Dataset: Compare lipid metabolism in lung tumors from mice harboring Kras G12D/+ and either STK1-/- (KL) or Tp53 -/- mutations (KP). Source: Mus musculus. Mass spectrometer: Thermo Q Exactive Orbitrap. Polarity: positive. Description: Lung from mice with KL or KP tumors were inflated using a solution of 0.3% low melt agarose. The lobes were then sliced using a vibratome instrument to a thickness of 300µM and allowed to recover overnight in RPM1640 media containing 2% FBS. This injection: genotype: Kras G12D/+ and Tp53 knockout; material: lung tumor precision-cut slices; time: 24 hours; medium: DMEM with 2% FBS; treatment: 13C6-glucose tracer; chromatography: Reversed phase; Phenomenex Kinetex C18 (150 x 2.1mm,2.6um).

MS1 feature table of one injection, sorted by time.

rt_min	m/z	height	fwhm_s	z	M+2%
1.87	381.079	9.0e5	17	-	-
1.88	588.940	1.2e6	18	-	-
1.89	365.105	3.8e6	19	-	-
1.89	302.074	1.7e6	19	-	-
1.89	444.098	8.8e5	18	-	-
1.89	433.168	7.6e5	19	-	-
1.89	449.982	6.4e5	25	-	-
1.90	546.955	6.9e5	21	-	-
1.90	553.169	6.9e5	20	-	-
1.90	298.073	6.6e5	9	-	-
1.91	285.996	6.9e5	32	-	-
1.92	340.072	1.8e6	27	-	-
1.93	464.952	9.4e5	21	-	-
1.93	382.949	7.1e5	26	-	-
1.95	285.975	1.1e6	26	-	-
1.96	300.946	1.6e6	26	-	-
1.98	310.040	1.0e6	31	-	-
1.98	311.089	9.1e5	34	-	-
2.03	531.002	9.1e5	28	-	-
2.03	284.993	7.0e5	30	-	-
2.05	292.960	1.0e6	28	-	-
2.05	390.994	6.8e5	27	-	-
2.06	399.250	1.3e6	2	-	-
2.11	299.088	6.3e5	29	-	-
2.12	357.131	7.2e5	32	-	-
2.21	399.251	9.1e5	2	-	-
2.63	344.985	8.8e5	77	-	-
2.87	399.251	7.8e5	2	1	-
2.88	262.982	6.7e5	129	-	-
3.78	334.186	8.3e5	56	-	-
4.01	266.173	2.1e6	20	1	1
4.30	336.202	1.0e6	17	1	-
4.37	375.214	1.9e6	7	1	2
4.37	317.211	1.3e6	7	1	-
4.37	335.222	1.2e6	8	1	-
4.37	318.191	1.2e6	13	-	-
4.38	287.244	6.8e5	127	1	-
4.75	378.212	2.6e6	6	1	-
4.79	317.172	7.2e5	6	1	-
4.80	282.204	2.6e6	6	1	-
4.80	362.217	2.1e6	13	1	-
4.87	341.232	6.5e5	7	1	-
4.89	452.249	1.9e6	10	1	-
4.91	341.157	7.1e5	9	1	-
4.96	327.228	7.7e5	6	1	-
4.96	336.202	6.4e5	8	1	-
4.97	516.209	3.1e6	8	1	3
4.97	343.188	8.9e5	7	1	-
4.98	279.193	6.6e5	6	1	-
5.00	449.149	1.0e6	5	1	-
5.00	466.176	9.0e5	5	1	-
5.05	387.180	1.4e6	5	1	-
5.07	383.168	1.3e6	6	1	-
5.21	263.201	9.6e5	6	1	-
5.22	327.008	1.9e6	21	1	94
5.22	313.237	1.5e6	6	1	-
5.31	644.458	6.4e5	9	1	-
5.40	271.227	8.6e5	21	1	-
5.40	285.243	8.5e5	22	1	-
5.46	433.332	7.4e5	5	1	-
5.48	257.223	8.2e5	5	1	-
5.48	702.500	6.5e5	7	1	-
5.58	344.280	1.3e6	4	1	-
5.59	734.526	7.8e5	5	1	9
5.59	319.224	6.4e5	4	1	-
5.61	387.193	1.9e6	5	1	-
5.61	402.343	1.9e6	3	1	-
5.61	381.251	1.6e6	4	1	6
5.61	690.499	1.0e6	5	1	9
5.63	646.473	1.3e6	6	1	8
5.64	279.232	2.5e6	8	1	2
5.65	311.126	1.9e6	7	1	-
5.65	376.305	1.0e6	7	1	-
5.66	685.583	2.6e6	4	1	9
5.67	332.279	3.3e6	7	1	2
5.67	297.242	2.3e6	8	1	-
5.67	337.235	1.2e6	10	1	-
5.67	602.447	1.6e6	6	1	6
5.67	289.180	9.8e5	12	1	-
5.68	270.315	2.4e6	8	1	-
5.71	399.250	3.0e6	2	-	-
5.71	558.421	2.0e6	6	1	7
5.72	271.274	2.6e6	8	1	-
5.73	293.209	6.0e6	6	1	4
5.73	253.216	4.4e6	8	1	2
5.73	288.253	3.0e6	7	1	-
5.74	294.206	1.4e6	5	1	-
5.74	388.306	1.3e6	5	1	-
5.74	309.183	7.7e5	6	1	-
5.74	514.395	2.0e6	6	1	4
5.79	470.369	1.9e6	6	1	4
5.80	303.232	1.7e6	6	1	-
5.80	343.226	6.3e5	4	-	-
5.81	327.078	1.3e6	6	1	-
5.84	426.342	1.7e6	6	1	5
5.85	355.152	2.0e6	6	1	-
5.85	328.215	1.9e6	5	1	-
5.85	323.267	1.8e6	7	1	-
5.88	528.411	7.8e5	8	1	-
5.88	748.541	1.3e6	5	1	-
5.88	382.316	1.2e6	6	1	-
5.89	291.195	3.4e6	5	1	-
5.89	331.188	8.4e5	4	1	-
5.89	644.494	8.1e5	5	1	8
5.90	370.295	1.2e6	6	1	-
5.91	600.468	2.0e6	5	1	7
5.91	355.284	1.4e6	9	1	-
5.91	680.425	9.2e5	5	1	-
5.92	304.300	4.9e6	9	1	-
5.92	556.442	3.8e6	5	1	5
5.92	377.197	3.7e6	5	1	4
5.92	704.515	2.3e6	5	1	9
5.92	297.240	2.3e6	4	1	-
5.92	372.241	2.0e6	5	1	5
5.92	636.399	1.3e6	5	1	-
5.92	279.195	9.9e5	10	1	-
5.92	484.384	9.4e5	8	1	-
5.92	341.305	8.9e5	24	-	-
5.93	292.284	5.0e6	5	1	-
5.93	592.372	1.7e6	5	1	6
5.93	399.179	1.5e6	6	1	4
5.94	512.416	6.0e6	5	1	4
5.94	548.346	3.1e6	5	1	4
5.94	473.345	1.2e6	6	1	-
5.94	480.271	9.8e5	6	1	-
5.95	363.310	6.4e6	5	1	2
5.95	421.223	6.1e6	5	1	4
5.95	429.319	2.4e6	5	1	-
5.95	399.241	1.5e6	5	1	-
5.95	407.337	1.2e6	5	1	-
5.95	341.266	1.1e6	5	1	-
5.95	321.263	1.0e6	6	1	-
5.95	443.267	7.7e5	5	1	-
5.96	465.249	3.4e6	5	1	5
5.96	660.489	2.9e6	5	1	8
5.96	443.205	1.5e6	5	1	5
5.96	385.292	1.2e6	5	1	-
5.97	542.309	1.7e6	5	1	5
5.97	440.358	9.3e5	7	1	-
5.97	524.298	9.3e5	6	1	-
6.00	299.258	1.1e6	29	1	-
6.00	509.335	1.0e6	5	1	-
6.00	365.136	6.5e5	6	1	-
6.01	616.463	3.3e6	5	1	7
6.01	343.154	7.8e5	6	1	-
6.01	437.374	2.3e6	5	1	4
6.01	277.237	1.6e6	6	1	-
6.02	274.274	3.4e6	7	1	-
6.02	396.332	7.9e5	8	1	-
6.03	269.248	1.3e6	6	1	-
6.03	357.147	9.9e5	7	-	-
6.04	335.165	1.3e6	6	1	5
6.04	414.321	7.5e5	6	1	-
6.05	572.437	3.4e6	5	1	5
6.05	288.253	1.9e6	6	1	-
6.06	638.403	1.8e6	5	1	8
6.10	528.411	3.7e6	6	1	5
6.10	321.240	6.3e5	25	-	-
6.11	396.311	8.8e5	5	1	-
6.12	307.263	7.7e5	5	1	-
6.14	546.309	2.7e6	5	1	4
6.14	586.301	9.5e5	5	1	-
6.15	564.319	1.1e6	5	1	-
6.15	484.385	3.7e6	5	1	6
6.16	489.298	3.6e6	6	1	3
6.16	291.253	8.1e5	7	1	-
6.16	511.280	6.8e5	6	1	-
6.19	355.224	1.6e6	5	1	-
6.21	440.358	3.7e6	6	1	3
6.21	417.336	1.8e6	5	1	4
6.21	421.232	1.3e6	5	1	-
6.22	289.154	2.2e6	6	1	-
6.22	533.337	1.1e6	4	1	-
6.22	655.382	2.0e6	5	1	7
6.22	483.368	1.2e6	5	1	-
6.22	677.363	9.4e5	5	1	6
6.23	383.204	1.3e6	6	1	-
6.24	361.222	4.7e6	6	1	2
6.24	313.143	2.3e6	6	1	-
6.24	259.154	1.1e6	6	1	-
6.24	335.125	1.0e6	6	1	-
6.24	337.274	8.3e5	14	1	-
6.25	458.292	2.4e6	5	1	-
6.25	603.293	2.1e6	5	1	8
6.25	498.285	1.2e6	5	1	-
6.25	304.289	1.2e6	5	1	-
6.25	440.282	1.0e6	5	1	-
6.25	579.293	1.0e6	6	1	-
6.25	627.293	7.0e5	5	1	-
6.25	606.303	6.4e5	5	1	-
6.26	476.303	1.9e6	5	1	-
6.26	621.303	1.1e6	5	1	7
6.26	643.285	7.3e5	5	1	-
6.26	552.270	7.3e5	5	1	-
6.27	361.273	1.5e6	5	1	-
6.27	718.531	1.1e6	5	1	11
6.27	592.325	7.9e5	6	1	-
6.28	396.332	2.7e6	5	1	-
6.28	339.158	8.5e5	5	1	-
6.28	492.308	8.4e5	5	1	-
